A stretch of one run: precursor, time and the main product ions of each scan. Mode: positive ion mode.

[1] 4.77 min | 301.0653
95.082 (29), 95.089 (27), 102.132 (32), 105.067 (30), 109.102 (30), 110.106 (43), 110.112 (35), 113.058 (35), 113.064 (42), 119.071 (29), 119.078 (85), 119.085 (100), 119.092 (54), 127.103 (29), 127.110 (30), 133.100 (32), 139.071 (44), 139.079 (30), 152.103 (36), 152.111 (35), 164.975 (43), 164.983 (31), 171.108 (38), 171.116 (29), 185.047 (29), 185.056 (44), 185.064 (31), 209.127 (31), 209.136 (37), 215.074 (38), 215.083 (38), 242.053 (40), 242.062 (35), 243.061 (37), 243.071 (30), 257.060 (30)

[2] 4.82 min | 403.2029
99.081 (22), 127.038 (20), 135.108 (32), 135.115 (27), 142.083 (23), 154.075 (22), 154.083 (39), 154.091 (30), 155.078 (20), 155.086 (20), 159.041 (25), 159.049 (24), 161.115 (22), 162.091 (29), 162.100 (20), 179.057 (29), 179.066 (22), 183.100 (23), 183.108 (20), 186.163 (21), 187.135 (20), 191.047 (21), 210.046 (21), 210.055 (36), 210.065 (28), 219.088 (22), 219.098 (33), 219.107 (23), 229.157 (20), 230.109 (27), 263.175 (19), 264.145 (19), 264.155 (24), 268.175 (20), 290.926 (20), 403.206 (100)

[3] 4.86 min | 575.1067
411.667 (33), 411.692 (36), 411.770 (33), 419.110 (13), 441.077 (17), 445.075 (34), 453.069 (16), 459.091 (23), 466.140 (16), 466.167 (17), 471.103 (13), 472.082 (18), 487.103 (18), 488.071 (24), 515.079 (25), 518.096 (14), 533.093 (100), 534.134 (14), 561.092 (19)

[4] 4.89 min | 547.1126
96.076 (20), 111.094 (34), 111.101 (32), 135.108 (19), 135.115 (21), 157.069 (17), 157.077 (35), 157.085 (32), 173.116 (21), 173.124 (22), 195.133 (20), 247.128 (18), 256.968 (22), 267.146 (22), 267.157 (36), 267.167 (28), 274.052 (21), 292.999 (20), 297.002 (21), 300.064 (17), 300.119 (21), 329.972 (19), 329.984 (19), 338.144 (17), 338.156 (18), 368.069 (18), 388.223 (17), 405.108 (19), 411.667 (62), 411.692 (100), 411.744 (17), 411.770 (44), 466.071 (21), 466.085 (21), 531.276 (19), 531.291 (18)

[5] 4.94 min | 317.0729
102.055 (23), 102.126 (38), 105.086 (23), 114.046 (28), 123.040 (40), 141.071 (25), 145.059 (55), 147.077 (33), 158.106 (25), 179.100 (26), 187.083 (30), 190.118 (24), 259.050 (100), 260.042 (26), 271.074 (73), 296.991 (43)

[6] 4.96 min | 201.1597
109.002 (61), 116.110 (48), 119.078 (100), 125.028 (23), 128.035 (73), 143.077 (38), 171.050 (41)

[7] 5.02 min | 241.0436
105.067 (70), 109.069 (100), 129.072 (67), 138.092 (73), 141.940 (65), 145.105 (75), 175.043 (60), 176.011 (95), 229.282 (67)

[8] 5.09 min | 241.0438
96.051 (59), 96.057 (43), 97.959 (86), 97.965 (100), 97.971 (51), 101.940 (37), 105.060 (55), 105.067 (76), 105.073 (49), 113.964 (59), 113.971 (47), 119.078 (43), 119.085 (43), 122.021 (51), 122.028 (73), 122.035 (49), 147.039 (41), 147.047 (67), 147.054 (41), 158.098 (43), 158.106 (43), 159.057 (39), 159.065 (65), 159.073 (47), 159.964 (51), 161.090 (65), 161.098 (59), 181.086 (51), 181.094 (37), 184.081 (55), 184.089 (53), 185.090 (47), 187.013 (37), 209.026 (47), 209.035 (80), 209.044 (57)

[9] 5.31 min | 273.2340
169.070 (36), 171.033 (32), 175.068 (64), 185.047 (38), 197.054 (48), 199.074 (83), 203.064 (68), 212.048 (74), 214.051 (40), 226.062 (36), 227.066 (100), 230.042 (63), 230.080 (31), 231.064 (57), 240.041 (35), 258.039 (45)

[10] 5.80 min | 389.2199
95.082 (10), 95.089 (14), 102.113 (11), 105.047 (13), 105.054 (13), 107.075 (13), 107.081 (15), 123.047 (13), 123.103 (18), 123.111 (19), 123.118 (11), 131.078 (11), 139.026 (13), 163.039 (10), 163.104 (12), 183.074 (14), 206.125 (11), 215.102 (16), 215.111 (13), 228.071 (11), 263.103 (11), 288.020 (16), 288.030 (25), 288.041 (24), 288.052 (19), 288.063 (12), 289.034 (16), 289.045 (53), 289.055 (100), 289.066 (95), 289.077 (49), 289.088 (14), 309.030 (13), 317.155 (11), 328.037 (12), 353.199 (12)

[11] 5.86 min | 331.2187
95.039 (47), 95.045 (95), 95.051 (100), 95.058 (55), 96.045 (39), 96.051 (33), 107.081 (39), 107.088 (57), 107.094 (55), 109.055 (38), 109.062 (50), 123.033 (51), 123.040 (80), 123.047 (69), 123.054 (36), 133.093 (69), 133.100 (63), 145.097 (33), 157.101 (40), 157.109 (39), 171.066 (35), 171.075 (50), 171.083 (40), 175.068 (33), 175.077 (34), 183.100 (55), 183.108 (71), 183.117 (45), 187.109 (33), 189.173 (35), 189.182 (34), 201.069 (35), 201.150 (39), 211.143 (34), 213.150 (40), 213.160 (41)

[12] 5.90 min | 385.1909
95.076 (68), 95.082 (100), 95.089 (70), 95.095 (25), 97.068 (26), 97.074 (24), 99.081 (22), 105.067 (25), 107.088 (33), 109.102 (90), 119.085 (38), 121.096 (35), 135.108 (32), 141.056 (38), 142.061 (28), 147.116 (43), 157.093 (27), 159.113 (22), 181.094 (27), 183.108 (24), 185.081 (22), 203.172 (26), 221.199 (23), 231.132 (36)

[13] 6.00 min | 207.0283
97.062 (58), 97.068 (65), 97.074 (33), 118.988 (100), 119.078 (60), 146.086 (58), 151.024 (63), 169.112 (30), 180.974 (44), 191.003 (100), 193.001 (42)

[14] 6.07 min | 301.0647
95.045 (25), 95.051 (25), 95.076 (21), 102.023 (31), 102.029 (23), 105.034 (27), 107.081 (26), 107.088 (28), 107.094 (27), 112.080 (25), 113.058 (31), 113.064 (26), 149.095 (25), 156.958 (32), 156.966 (28), 171.041 (25), 177.057 (21), 186.068 (25), 216.147 (29), 216.156 (29), 223.149 (27), 223.159 (23), 227.066 (22), 229.041 (35), 229.051 (34), 238.038 (21), 238.048 (24), 245.026 (25), 247.118 (22), 255.018 (25), 257.030 (61), 257.040 (100), 257.050 (83), 257.060 (37), 265.116 (25), 265.126 (27)

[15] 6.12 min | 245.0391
95.076 (32), 95.082 (66), 95.089 (60), 95.095 (28), 97.959 (32), 97.965 (44), 97.971 (41), 100.961 (33), 100.967 (29), 102.126 (29), 105.060 (59), 105.067 (100), 105.073 (75), 105.080 (32), 107.068 (34), 107.075 (42), 107.081 (39), 107.088 (32), 113.003 (36), 113.010 (29), 123.033 (33), 123.040 (44), 123.047 (28), 131.078 (38), 131.086 (41), 153.036 (30), 153.044 (33), 156.092 (30), 173.091 (50), 173.099 (45), 207.020 (41), 207.029 (46), 208.998 (36), 209.007 (36), 225.041 (43), 225.051 (46)

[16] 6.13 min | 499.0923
102.113 (27), 102.119 (42), 103.116 (36), 103.123 (34), 109.115 (28), 111.041 (27), 111.047 (35), 129.065 (38), 129.072 (35), 163.144 (28), 163.152 (27), 171.108 (31), 171.116 (28), 185.125 (26), 197.126 (28), 197.135 (35), 212.095 (25), 221.124 (31), 225.003 (30), 227.133 (28), 249.099 (27), 249.109 (30), 251.188 (27), 289.045 (26), 325.087 (32), 325.099 (35), 339.184 (30), 372.211 (26), 411.667 (100), 411.680 (32), 411.693 (64), 411.744 (45), 411.770 (36), 421.258 (27), 466.126 (30), 466.167 (32)

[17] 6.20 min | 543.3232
102.049 (38), 102.055 (50), 121.089 (40), 121.096 (44), 135.093 (30), 153.052 (36), 155.102 (31), 155.110 (32), 171.100 (36), 175.068 (33), 204.169 (50), 204.179 (37), 206.134 (46), 206.143 (38), 218.065 (44), 218.074 (42), 220.058 (37), 297.145 (35), 297.156 (42), 411.667 (95), 411.693 (100), 411.770 (52), 424.143 (30), 424.156 (32), 431.078 (30), 457.066 (30), 457.079 (36), 467.045 (39), 467.059 (49), 483.033 (36), 497.134 (44), 523.066 (32), 523.081 (37), 526.077 (35), 528.046 (32), 528.060 (35)

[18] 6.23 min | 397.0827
95.002 (23), 95.008 (28), 97.062 (26), 105.073 (25), 109.095 (25), 121.096 (46), 137.094 (26), 139.034 (52), 139.101 (23), 143.077 (44), 145.097 (29), 147.116 (55), 157.101 (35), 159.113 (28), 163.071 (100), 169.103 (31), 173.124 (25), 191.065 (74), 259.050 (57), 271.064 (34), 272.047 (23)

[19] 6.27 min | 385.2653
95.082 (21), 95.089 (24), 102.126 (100), 105.073 (34), 106.072 (21), 107.081 (32), 109.095 (25), 119.085 (57), 121.096 (38), 131.071 (23), 133.093 (51), 135.108 (27), 147.077 (20), 147.116 (31), 149.133 (24), 157.093 (22), 159.121 (19), 161.131 (51), 173.133 (23), 209.118 (18)

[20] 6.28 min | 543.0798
109.095 (33), 109.102 (29), 118.068 (28), 122.084 (21), 122.091 (26), 124.071 (23), 161.098 (25), 161.106 (29), 175.152 (21), 175.161 (24), 198.072 (22), 253.135 (23), 255.170 (24), 255.180 (30), 265.012 (33), 265.023 (25), 320.103 (21), 320.114 (23), 324.973 (23), 324.984 (35), 324.996 (35), 325.007 (22), 327.048 (25), 351.137 (23), 411.667 (100), 411.693 (96), 411.744 (23), 411.770 (58), 429.273 (31), 429.286 (21), 498.069 (24), 498.084 (36), 498.098 (32), 525.073 (24), 525.087 (24), 527.083 (28)

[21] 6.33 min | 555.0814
133.100 (37), 411.667 (64), 411.693 (40), 411.770 (43), 451.057 (57), 461.080 (25), 468.089 (27), 469.079 (59), 483.089 (30), 484.094 (34), 512.085 (34), 513.078 (54), 527.083 (100), 528.119 (24), 540.037 (25), 543.096 (32), 555.076 (83)

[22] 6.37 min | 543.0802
135.079 (38), 135.086 (30), 151.047 (22), 166.971 (26), 166.979 (34), 198.090 (28), 205.142 (30), 205.151 (39), 205.160 (22), 222.041 (33), 222.050 (29), 229.109 (22), 249.139 (36), 249.149 (31), 267.967 (22), 267.977 (27), 289.185 (28), 289.196 (34), 333.199 (32), 333.210 (34), 371.219 (26), 406.119 (26), 406.132 (26), 411.667 (78), 411.693 (100), 411.744 (29), 411.770 (49), 425.151 (25), 451.125 (24), 451.138 (43), 451.152 (38), 487.033 (25), 487.047 (28), 495.069 (27), 495.083 (27), 506.996 (23)

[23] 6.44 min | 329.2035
95.039 (47), 95.045 (92), 95.051 (100), 95.058 (63), 105.067 (81), 107.101 (24), 109.062 (40), 109.095 (28), 119.078 (40), 121.103 (42), 123.040 (95), 137.057 (25), 145.105 (81), 147.108 (79), 157.093 (24), 159.105 (24), 169.087 (28), 173.124 (28), 188.153 (47), 221.105 (23), 229.118 (23)

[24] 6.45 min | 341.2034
95.076 (23), 95.082 (32), 95.089 (22), 105.067 (92), 107.081 (51), 109.102 (39), 117.070 (19), 119.085 (47), 121.103 (29), 133.027 (25), 145.105 (100), 147.116 (29), 157.093 (44), 159.113 (64), 175.068 (20), 187.144 (28), 213.123 (28), 229.147 (36)

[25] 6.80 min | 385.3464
95.082 (39), 95.089 (40), 101.018 (47), 101.025 (62), 101.031 (36), 105.060 (60), 105.067 (60), 109.095 (41), 119.078 (47), 119.085 (53), 121.054 (68), 121.061 (100), 121.068 (76), 121.075 (34), 126.059 (36), 133.093 (55), 133.100 (59), 133.108 (34), 144.097 (36), 149.087 (47), 149.095 (56), 163.023 (45), 163.031 (55), 163.039 (37), 170.104 (44), 170.112 (55), 175.077 (34), 175.085 (51), 175.094 (36), 178.073 (36), 178.081 (34), 187.144 (34), 189.042 (35), 201.159 (42), 227.056 (34), 261.088 (35)

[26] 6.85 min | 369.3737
95.045 (59), 95.051 (64), 95.082 (50), 95.089 (83), 95.095 (60), 109.089 (57), 109.095 (53), 109.102 (40), 120.092 (42), 123.033 (50), 123.040 (49), 137.042 (42), 137.049 (78), 137.057 (67), 141.048 (60), 141.056 (50), 143.077 (44), 145.112 (70), 145.120 (73), 145.128 (41), 159.073 (42), 159.081 (49), 159.089 (48), 163.031 (65), 163.039 (65), 179.057 (48), 179.066 (62), 179.074 (63), 179.083 (50), 181.094 (47), 190.162 (51), 197.063 (63), 197.072 (100), 197.081 (73), 200.133 (43), 237.108 (44)

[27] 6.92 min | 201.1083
96.032 (71), 96.039 (62), 105.021 (50), 105.028 (100), 105.034 (96), 105.041 (62), 119.932 (42), 119.939 (79), 119.946 (71)

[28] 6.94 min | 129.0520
125.113 (67), 125.155 (100)

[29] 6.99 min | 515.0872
109.062 (21), 125.049 (24), 125.056 (21), 132.076 (31), 132.084 (29), 163.031 (30), 163.039 (23), 205.087 (19), 209.182 (23), 209.191 (19), 222.107 (20), 222.116 (22), 227.104 (21), 227.113 (19), 247.198 (22), 261.057 (21), 261.067 (21), 263.082 (23), 279.079 (25), 279.090 (20), 327.175 (29), 327.186 (19), 331.219 (21), 342.197 (26), 373.131 (22), 373.143 (34), 373.155 (23), 388.160 (19), 388.173 (31), 388.185 (24), 396.298 (22), 411.667 (61), 411.693 (100), 411.770 (36), 415.257 (20), 421.062 (19)

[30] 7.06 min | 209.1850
95.070 (34), 95.076 (93), 95.082 (100), 95.089 (45), 97.978 (31), 97.984 (72), 97.990 (69), 97.996 (34), 102.113 (69), 102.119 (79), 102.126 (48), 131.078 (62), 131.086 (100), 131.093 (69), 148.111 (76), 148.119 (97), 148.127 (52)

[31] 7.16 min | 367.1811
95.039 (29), 95.045 (56), 95.051 (54), 95.058 (29), 102.119 (44), 105.067 (44), 107.088 (46), 109.102 (100), 119.078 (41), 123.054 (41), 131.078 (41), 137.049 (29), 146.070 (31), 149.056 (29), 149.118 (46), 155.078 (40), 157.093 (38), 159.113 (30), 259.050 (76), 270.176 (30), 271.053 (48), 285.063 (41)

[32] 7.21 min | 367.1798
95.076 (33), 95.082 (57), 95.089 (44), 105.054 (65), 105.060 (73), 105.067 (37), 107.075 (48), 107.081 (81), 107.088 (66), 107.094 (27), 109.095 (43), 109.102 (56), 109.108 (33), 113.024 (28), 121.054 (31), 123.033 (76), 123.040 (100), 123.047 (59), 145.097 (48), 145.105 (67), 145.112 (44), 146.101 (42), 146.109 (47), 148.127 (30), 159.105 (31), 159.113 (45), 159.121 (39), 168.048 (40), 175.068 (30), 183.022 (30), 197.126 (35), 207.084 (30), 207.093 (32), 213.123 (28), 229.147 (32), 229.157 (37)

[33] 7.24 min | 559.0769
97.037 (34), 113.064 (40), 113.071 (32), 163.063 (29), 163.071 (48), 163.079 (36), 183.057 (41), 183.065 (34), 194.097 (32), 194.106 (29), 201.168 (27), 218.093 (27), 218.102 (36), 271.064 (31), 271.074 (45), 271.085 (31), 273.065 (32), 279.175 (44), 279.185 (34), 282.037 (30), 282.047 (44), 282.058 (27), 311.189 (30), 401.193 (32), 401.206 (30), 411.667 (100), 411.693 (95), 411.770 (80), 428.076 (41), 428.090 (36), 449.265 (31), 449.278 (31), 467.073 (29), 515.079 (38), 515.094 (32), 559.078 (58)

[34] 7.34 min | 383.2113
99.081 (41), 102.126 (48), 108.083 (39), 119.071 (52), 119.078 (86), 119.085 (71), 121.096 (42), 133.100 (48), 133.108 (58), 135.108 (55), 135.115 (71), 135.123 (59), 143.077 (41), 147.108 (44), 147.116 (39), 157.093 (65), 157.101 (71), 157.109 (39), 163.104 (45), 163.112 (42), 171.100 (39), 177.032 (41), 189.121 (58), 189.156 (85), 189.165 (100), 189.173 (55), 190.153 (52), 190.162 (44), 192.992 (45), 208.109 (42), 208.118 (48), 231.170 (45), 237.108 (68), 237.118 (56), 295.199 (44), 324.263 (42)

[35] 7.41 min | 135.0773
125.155 (100)

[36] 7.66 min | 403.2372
119.064 (47), 119.071 (45), 126.095 (47), 131.982 (51), 133.086 (43), 133.093 (96), 133.100 (100), 133.108 (61), 135.064 (47), 135.071 (69), 135.079 (49), 135.115 (49), 145.089 (49), 147.070 (49), 148.111 (80), 148.119 (84), 157.117 (49), 159.113 (55), 159.121 (47), 163.031 (45), 163.039 (53), 173.091 (53), 175.152 (47), 183.117 (57), 185.116 (47), 185.125 (53), 189.156 (55), 195.089 (47), 224.146 (45), 238.116 (51), 263.990 (55), 302.213 (47), 343.220 (53), 343.232 (71), 371.207 (47), 371.219 (57)

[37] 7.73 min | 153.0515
133.966 (64), 133.974 (100), 133.981 (73)

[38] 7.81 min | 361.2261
95.039 (65), 95.045 (100), 95.051 (85), 95.058 (37), 97.062 (34), 97.068 (37), 105.067 (36), 107.081 (78), 109.095 (36), 111.047 (33), 119.085 (42), 123.040 (100), 123.082 (39), 133.100 (38), 135.079 (37), 145.112 (41), 147.108 (67), 173.124 (30), 187.144 (32), 189.156 (53), 199.110 (35), 201.123 (32)

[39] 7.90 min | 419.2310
100.076 (34), 107.088 (34), 109.062 (41), 109.069 (43), 119.071 (43), 119.078 (77), 119.085 (91), 119.092 (61), 135.071 (48), 135.079 (75), 135.086 (73), 135.093 (53), 136.092 (41), 156.990 (38), 161.115 (43), 179.015 (42), 179.023 (76), 179.032 (77), 179.040 (62), 179.049 (64), 179.057 (49), 180.027 (42), 191.065 (37), 219.032 (40), 219.041 (48), 219.051 (46), 247.098 (35), 383.208 (38), 383.221 (47), 387.197 (47), 387.210 (45), 388.198 (45), 388.210 (56), 411.667 (100), 411.693 (92), 411.770 (52)

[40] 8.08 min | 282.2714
95.039 (81), 95.045 (92), 95.051 (43), 95.076 (54), 95.082 (76), 95.089 (51), 102.852 (78), 113.064 (68), 113.071 (76), 113.078 (46), 119.078 (68), 119.085 (70), 121.061 (70), 121.068 (70), 124.071 (68), 124.078 (100), 124.085 (68), 133.100 (76), 133.108 (59), 159.065 (68), 159.073 (49), 161.139 (78), 161.147 (73), 176.146 (51), 185.159 (59), 195.080 (70), 195.089 (73), 203.082 (46), 203.091 (62)

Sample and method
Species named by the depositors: Fungi
Mass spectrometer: micrOTOF
Study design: Crude extracts of fungal strains isolated from the root endosphere of various plant species across Europe were profiled by UPLC-HR-ESI-MS/MS for chemotaxonomy. Each run is a different strain grown in pure culture, so there is no designed comparison between conditions.
Preparation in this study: Crude extracts of fungal pure cultures analysed by UPLC-HR-ESI-MS/MS on a micrOTOF instrument.
Method: UPLC-HR-ESI-MS/MS micrOTOF
Material: crude extract of pure culture
Setting: root endosphere of plants, Europe
Project: Metabolomics-based chemotaxonomy of root endophytic fungi - UPLC-HR-ESI-MS/MS dataset
Keywords: Endophytes, Fungi
